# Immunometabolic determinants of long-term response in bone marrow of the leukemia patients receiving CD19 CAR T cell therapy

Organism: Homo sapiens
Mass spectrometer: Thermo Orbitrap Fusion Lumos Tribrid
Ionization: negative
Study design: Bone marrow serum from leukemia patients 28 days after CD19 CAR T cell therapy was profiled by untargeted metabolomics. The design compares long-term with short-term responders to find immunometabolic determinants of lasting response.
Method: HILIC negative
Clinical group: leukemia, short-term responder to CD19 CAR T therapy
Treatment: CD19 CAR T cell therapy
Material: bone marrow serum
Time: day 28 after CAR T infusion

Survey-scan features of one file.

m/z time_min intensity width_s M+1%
293.1144 8.30 1.4e5 3 -
116.9725 8.30 1.2e5 11 -
171.0387 8.30 1.2e5 4 -
297.1533 8.30 8.6e4 16 -
315.0963 8.30 7.8e4 3 -
103.0037 8.30 7.2e4 6 -
232.0140 8.30 7.0e4 4 -
145.0142 8.31 1.1e6 3 6
351.1111 8.31 7.1e5 3 37
256.9907 8.31 1.9e5 3 -
154.9656 8.31 1.7e5 4 -
189.0881 8.32 5.2e5 5 8
166.9962 8.32 2.5e5 4 -
331.0025 8.32 2.0e5 4 10
413.0058 8.32 1.0e5 4 -
139.0261 8.32 7.6e4 5 -
248.9993 8.33 4.7e5 4 9
252.9787 8.33 1.4e5 11 -
278.0006 8.33 7.9e4 11 -
250.9817 8.34 3.7e5 10 -
174.9544 8.34 2.8e5 14 -
328.9592 8.34 1.0e5 8 -
415.1837 8.34 9.6e4 5 -
286.9511 8.34 9.4e4 9 -
146.9660 8.34 1.9e5 4 -
358.9467 8.35 1.6e5 5 -
276.9433 8.35 1.5e5 8 -
262.9898 8.35 8.4e4 5 -
440.9497 8.35 7.9e4 4 -
312.0704 8.35 7.0e4 3 -
290.0885 8.36 3.4e5 4 12
259.1303 8.36 1.9e5 3 -
292.9461 8.36 1.5e5 15 -
281.1123 8.36 1.2e5 3 -
372.0915 8.36 7.2e4 3 -
292.8919 8.37 3.8e5 9 -
233.9244 8.37 2.2e5 27 -
268.9016 8.37 6.9e4 11 -
208.9348 8.38 9.4e5 11 -
116.9286 8.38 5.3e5 29 -
